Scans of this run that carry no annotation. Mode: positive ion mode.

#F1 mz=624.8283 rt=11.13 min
226.952, 999
362.918, 554
540.892, 343
200.949, 325
352.901, 307
354.888, 271
216.923, 250
488.884, 241
336.935, 232
286.909, 208
218.918, 193
473.908, 193
407.257, 180
451.224, 178

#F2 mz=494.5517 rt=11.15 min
381.307, 999
341.177, 773
211.099, 680
424.221, 659
158.961, 639
242.889, 515
449.362, 515
286.886, 474
356.235, 474
216.942, 463
336.799, 463
292.927, 453
191.060, 443
120.985, 433

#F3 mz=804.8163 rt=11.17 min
226.952, 999
362.913, 316
566.887, 279
429.310, 211
446.442, 207
418.196, 200
463.150, 197
463.874, 197
216.921, 190
355.093, 190
694.823, 190
158.965, 187
294.940, 187
326.905, 187

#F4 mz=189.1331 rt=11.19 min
134.096, 999
149.121, 642
135.101, 235
148.139, 157
171.105, 152
132.075, 145
91.056, 140
101.953, 140
174.116, 138
173.129, 134
156.071, 129
146.104, 122
148.117, 120
150.125, 120

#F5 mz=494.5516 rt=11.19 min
320.197, 999
298.199, 856
158.959, 818
307.815, 818
243.287, 740
234.907, 727
422.857, 688
240.263, 649
492.520, 649
240.914, 610
242.842, 597
358.156, 597
226.956, 558
298.938, 558

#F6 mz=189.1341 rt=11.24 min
134.098, 999
149.121, 501
101.965, 206
174.113, 187
94.074, 162
146.099, 162
148.111, 162
158.101, 162
150.123, 160
135.102, 157
105.092, 140
159.093, 135
120.081, 132
173.108, 132

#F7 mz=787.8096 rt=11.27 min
226.955, 999
158.966, 381
378.920, 379
228.958, 333
447.904, 273
242.922, 259
379.922, 248
362.930, 239
270.990, 199
243.937, 196
503.053, 168
432.915, 162
514.902, 159
227.950, 157

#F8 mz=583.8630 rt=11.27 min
226.953, 999
242.922, 425
243.947, 302
379.926, 258
176.939, 233
403.994, 178
107.968, 176
244.975, 173
158.965, 165
542.108, 165
292.941, 159
162.993, 148
175.033, 148
464.841, 148

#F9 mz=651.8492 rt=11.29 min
226.952, 999
469.915, 214
227.956, 210
336.933, 201
202.964, 195
243.942, 195
582.819, 195
624.825, 195
158.968, 189
284.914, 185
267.137, 182
441.231, 182
490.870, 182
174.998, 179

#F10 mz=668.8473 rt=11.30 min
226.952, 999
362.919, 389
158.962, 295
283.260, 231
270.975, 217
326.910, 198
430.920, 177
259.135, 174
326.887, 170
200.953, 163
294.930, 153
431.065, 153
258.907, 139
373.223, 130

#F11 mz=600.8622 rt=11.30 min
226.952, 999
362.929, 326
396.883, 273
158.966, 218
294.944, 189
200.954, 177
227.965, 156
311.929, 153
167.104, 144
430.911, 139
240.084, 137
367.036, 134
543.498, 134
597.594, 134

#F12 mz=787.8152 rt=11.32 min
226.955, 999
378.918, 385
379.923, 382
158.966, 338
362.925, 255
309.999, 216
446.908, 210
200.950, 205
150.129, 190
692.883, 178
135.007, 172
430.922, 166
349.290, 163
285.085, 160

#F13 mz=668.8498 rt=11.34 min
226.952, 999
430.916, 512
294.942, 348
200.952, 338
362.934, 310
254.952, 199
249.167, 186
512.863, 177
423.026, 168
566.944, 168
327.032, 161
498.902, 161
241.143, 152
227.974, 149

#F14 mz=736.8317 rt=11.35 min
226.953, 999
362.929, 493
381.301, 399
498.901, 334
430.908, 253
708.807, 204
311.929, 201
158.965, 195
200.951, 188
411.182, 182
447.896, 178
451.169, 178
634.867, 178
701.630, 178

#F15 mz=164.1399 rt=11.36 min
135.105, 999
134.097, 811
148.113, 426
120.081, 223
136.110, 170
149.119, 150
132.095, 115
160.107, 92
91.052, 91
133.081, 89
108.079, 86
150.130, 79
146.091, 77
107.078, 73

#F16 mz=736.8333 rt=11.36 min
226.954, 999
362.933, 599
430.914, 292
498.903, 247
404.922, 220
174.956, 196
158.966, 180
530.905, 175
243.945, 171
447.915, 169
541.393, 169
433.291, 165
530.871, 162
641.812, 162

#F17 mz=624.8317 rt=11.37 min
226.953, 999
216.925, 641
200.951, 449
225.110, 335
284.917, 302
286.949, 302
444.158, 302
472.906, 284
158.968, 280
107.965, 275
352.900, 261
378.903, 261
205.039, 252
580.265, 252

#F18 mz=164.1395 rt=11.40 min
135.106, 999
134.097, 643
149.122, 183
121.089, 175
148.113, 157
120.083, 152
107.073, 145
164.143, 141
106.065, 115
136.110, 105
118.126, 103
146.099, 93
104.056, 83
103.056, 68

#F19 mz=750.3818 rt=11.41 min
709.384, 999
711.382, 508
710.385, 255
712.376, 162
364.308, 85
372.255, 84
346.103, 82
709.512, 82
339.156, 80
265.968, 79
227.059, 75
312.992, 75
296.155, 72
200.957, 71

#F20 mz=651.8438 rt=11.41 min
226.955, 999
379.914, 431
200.948, 277
362.927, 266
446.894, 266
242.927, 249
498.905, 199
545.139, 193
294.941, 171
380.293, 162
493.225, 162
90.977, 160
404.909, 160
448.900, 157

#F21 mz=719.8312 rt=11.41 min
226.951, 999
243.943, 376
158.967, 348
362.928, 340
379.913, 300
200.952, 233
310.925, 233
242.930, 205
648.565, 180
717.556, 180
688.906, 177
177.045, 174
394.902, 168
454.350, 163

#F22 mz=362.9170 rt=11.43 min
158.963, 999
242.056, 410
230.054, 282
232.086, 273
90.974, 265
226.954, 252
91.054, 248
227.951, 243
240.060, 230
123.085, 205
206.124, 201
286.155, 188
307.237, 184
332.162, 179

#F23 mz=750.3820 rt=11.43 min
709.380, 999
711.381, 582
710.384, 401
712.379, 243
226.958, 106
216.922, 95
270.977, 83
158.961, 78
713.372, 78
710.486, 75
411.118, 61
265.979, 60
344.852, 59
650.428, 58

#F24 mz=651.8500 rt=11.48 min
226.952, 999
242.921, 261
123.085, 164
107.967, 159
200.955, 157
243.940, 157
228.955, 154
158.963, 152
315.195, 150
345.284, 142
337.018, 135
270.979, 133
259.943, 130
379.900, 130

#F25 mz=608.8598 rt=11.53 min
200.953, 999
135.001, 386
226.950, 275
605.391, 240
421.224, 166
336.924, 159
180.894, 145
466.857, 143
285.144, 140
176.978, 135
339.065, 135
342.943, 132
398.877, 130
119.086, 127

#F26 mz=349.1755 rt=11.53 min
218.042, 999
294.215, 842
235.102, 725
292.157, 685
231.070, 587
294.239, 568
279.187, 392
303.195, 333

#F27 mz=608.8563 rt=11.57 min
200.953, 999
226.952, 403
541.837, 199
158.965, 194
336.926, 186
423.159, 163
255.046, 155
268.779, 152
202.966, 150
294.980, 145
299.671, 145
243.951, 139
475.259, 139
265.962, 137

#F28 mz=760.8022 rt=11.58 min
226.952, 999
216.923, 440
362.933, 353
158.965, 314
352.897, 287
420.891, 260
354.897, 233
294.944, 227
635.896, 194
404.917, 180
338.982, 176
758.465, 176
492.334, 170
200.950, 168

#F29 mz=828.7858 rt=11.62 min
226.953, 999
472.917, 394
216.927, 356
430.915, 353
362.927, 318
488.919, 277
556.866, 252
352.891, 245
420.894, 245
218.919, 232
540.898, 221
227.205, 218
393.309, 218
809.830, 200

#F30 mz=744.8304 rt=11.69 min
226.953, 999
404.918, 480
401.942, 387
540.895, 338
472.904, 304
362.918, 295
336.932, 283
608.889, 249
363.938, 243
158.970, 240
474.960, 234
395.108, 209
469.933, 206
200.955, 181

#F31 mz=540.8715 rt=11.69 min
200.954, 999
340.913, 186
135.002, 177
132.983, 169
140.962, 158
310.928, 152
349.176, 152
158.962, 149
460.855, 149
514.884, 141
130.968, 138
292.962, 138
226.948, 135
253.100, 132

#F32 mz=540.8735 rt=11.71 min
200.953, 999
179.068, 197
135.004, 184
267.066, 167
158.963, 157
236.135, 157
277.183, 151
130.991, 149
230.938, 138
539.347, 135
336.928, 132
521.516, 132
201.947, 130
299.924, 124

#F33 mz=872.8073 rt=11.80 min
226.952, 999
362.933, 434
430.916, 232
364.942, 206
243.942, 189
703.888, 186
158.963, 180
200.945, 173
294.945, 170
634.954, 170
770.869, 157
860.815, 157
567.890, 150
464.853, 147

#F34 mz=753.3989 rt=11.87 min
685.438, 999
686.440, 637
709.378, 162
158.969, 120
226.954, 105
687.453, 104
336.937, 79
711.367, 79
265.961, 71
352.887, 70
703.432, 70
432.917, 68
685.121, 67
323.151, 66

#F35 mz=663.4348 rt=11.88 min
551.331, 999
607.390, 597
495.272, 492
226.951, 351
552.344, 333
608.394, 303
496.276, 212
553.332, 186
362.924, 164
265.956, 139
226.988, 129
216.936, 124
440.214, 109
190.047, 98

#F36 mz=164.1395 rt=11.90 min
135.106, 999
134.098, 780
136.111, 334
120.081, 318
149.122, 205
148.115, 184
121.086, 125
147.107, 81
93.073, 77
106.066, 74
137.116, 71
150.123, 71
119.076, 70
122.098, 70

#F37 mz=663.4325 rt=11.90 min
551.333, 999
495.273, 940
608.399, 542
607.395, 476
158.965, 383
552.339, 322
609.388, 247
226.952, 235
439.204, 225
496.267, 190
265.960, 164
216.920, 151
424.876, 142
493.881, 142

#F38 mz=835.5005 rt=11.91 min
173.081, 999
430.918, 714
226.953, 663
362.930, 422
294.942, 254
158.970, 222
498.911, 188
685.453, 183
174.085, 169
541.903, 168
431.918, 146
363.937, 143
433.315, 99
566.894, 97

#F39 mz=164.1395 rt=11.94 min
135.105, 999
134.098, 840
120.081, 304
148.115, 259
149.122, 192
136.108, 189
106.066, 168
118.065, 144
107.074, 100
150.124, 94
137.085, 92
121.087, 76
133.077, 75
147.085, 75

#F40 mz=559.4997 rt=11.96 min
216.926, 999
226.953, 716
218.920, 656
432.328, 507
310.932, 470
159.969, 462
158.966, 447
529.391, 447
557.410, 417
366.919, 410
200.954, 403
352.875, 403
547.782, 388
135.003, 380

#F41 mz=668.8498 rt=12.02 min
226.953, 999
362.928, 527
158.962, 425
430.910, 323
498.915, 237
634.853, 235
140.980, 204
665.311, 201
129.993, 196
634.904, 185
272.978, 182
207.950, 179
219.096, 179
227.956, 179

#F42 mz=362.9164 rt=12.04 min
158.967, 999
90.973, 270
226.953, 216
307.226, 193
179.146, 188
137.130, 183
173.140, 145
232.061, 135
189.167, 130
173.103, 125
199.141, 125
92.060, 119
230.061, 119
243.123, 114

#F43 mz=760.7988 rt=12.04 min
226.953, 999
216.924, 529
352.898, 529
420.889, 313
362.923, 248
294.943, 246
430.922, 192
158.967, 184
474.968, 184
502.889, 170
336.924, 167
310.911, 165
345.208, 165
472.900, 165

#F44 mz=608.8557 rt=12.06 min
336.926, 999
200.956, 783
226.949, 472
404.916, 221
472.914, 179
474.931, 169
265.966, 155
423.189, 143
607.283, 143
129.991, 141
150.129, 141
315.058, 141
607.325, 139
158.963, 132

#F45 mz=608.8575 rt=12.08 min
200.954, 999
336.928, 838
226.951, 656
404.911, 446
265.962, 386
158.966, 325
447.895, 255
582.902, 197
520.970, 185
242.939, 176
251.099, 161
268.939, 161
552.564, 161
401.944, 158

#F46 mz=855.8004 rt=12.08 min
226.952, 999
583.874, 298
447.924, 289
158.963, 287
430.913, 229
378.909, 218
200.950, 182
265.967, 182
567.915, 167
404.918, 160
448.897, 149
797.896, 149
556.857, 140
582.895, 140

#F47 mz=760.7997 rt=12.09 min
226.952, 999
362.930, 425
294.937, 301
158.963, 281
216.925, 232
430.920, 215
336.924, 210
352.899, 210
200.950, 190
285.999, 157
284.901, 152
556.928, 152
422.877, 149
501.959, 149

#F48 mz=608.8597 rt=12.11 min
200.953, 999
226.951, 273
129.986, 237
90.986, 122
362.181, 120
207.174, 111
396.883, 111
606.375, 109
539.412, 106
197.978, 104
228.956, 102
270.977, 102
340.363, 100
250.117, 98

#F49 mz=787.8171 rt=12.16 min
226.952, 999
158.965, 557
294.942, 387
379.913, 324
430.908, 301
446.906, 288
200.955, 282
514.879, 206
380.955, 197
530.859, 193
243.941, 190
447.899, 180
465.092, 177
472.905, 174

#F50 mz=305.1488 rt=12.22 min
212.229, 999
247.196, 890
288.162, 854
247.111, 781
212.252, 763
289.143, 654
244.173, 599
303.222, 363
303.163, 309
290.172, 291

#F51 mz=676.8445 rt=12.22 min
336.923, 999
472.891, 768
404.914, 550
226.951, 452
401.939, 353
430.913, 343
200.954, 299
158.957, 204
540.920, 204
503.893, 200
498.937, 197
336.982, 190
403.939, 190
670.795, 190

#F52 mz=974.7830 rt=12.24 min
430.910, 999
566.883, 800
498.899, 758
226.950, 625
362.924, 555
634.876, 487
702.847, 367
431.907, 329
499.892, 269
158.966, 241
363.931, 211
838.818, 178
568.893, 173
556.857, 163

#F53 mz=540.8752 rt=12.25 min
200.953, 999
158.964, 371
132.981, 218
129.985, 199
268.944, 195
135.005, 189
337.059, 179
265.956, 172
270.969, 169
537.572, 163
272.020, 156
128.952, 153
225.007, 153
90.979, 143

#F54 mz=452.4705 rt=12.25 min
228.231, 999
230.930, 851
315.197, 654
137.014, 605
200.946, 580
193.080, 555
203.067, 531
332.983, 531
216.917, 493
262.117, 493
134.997, 481
284.287, 481
241.052, 469
382.999, 469

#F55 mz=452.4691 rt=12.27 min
158.963, 999
278.154, 359
170.192, 329
182.985, 329
228.245, 300
285.235, 288
434.247, 288
191.024, 282
200.950, 282
199.140, 264
319.043, 253
450.297, 253
371.162, 247
369.383, 235

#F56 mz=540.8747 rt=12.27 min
200.952, 999
226.949, 199
135.004, 184
197.973, 157
270.980, 157
298.931, 157
132.984, 142
164.143, 135
336.925, 135
539.355, 133
238.111, 131
265.954, 131
91.983, 122
175.042, 118

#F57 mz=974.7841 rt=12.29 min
226.953, 999
430.915, 847
634.880, 715
566.890, 571
498.905, 568
362.927, 345
702.895, 249
568.908, 185
770.835, 180
909.793, 180
363.936, 167
698.860, 162
432.934, 160
158.991, 150

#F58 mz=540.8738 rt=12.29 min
200.955, 999
158.966, 326
226.951, 295
539.301, 195
175.067, 177
235.127, 144
266.968, 136
129.988, 134
252.872, 134
340.142, 134
159.966, 128
298.915, 123
405.912, 123
537.613, 121

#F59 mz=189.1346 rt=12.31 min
134.097, 999
149.121, 437
150.129, 352
133.087, 227
159.095, 204
131.070, 197
135.099, 191
104.047, 174
150.168, 161
119.075, 155
174.111, 155
148.115, 151
160.076, 145
161.121, 141

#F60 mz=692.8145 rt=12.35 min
226.952, 999
200.950, 300
158.963, 267
362.922, 239
540.910, 239
416.937, 196
218.920, 194
298.999, 182
430.916, 180
311.305, 174
545.868, 166
242.925, 160
579.897, 160
297.133, 154

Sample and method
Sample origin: Acropora yongei
MS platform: maXis
Sample: material: coral tissue extract; method: C18 UPLC, positive ESI, maXis Q-TOF; extract: 70% methanol
Title: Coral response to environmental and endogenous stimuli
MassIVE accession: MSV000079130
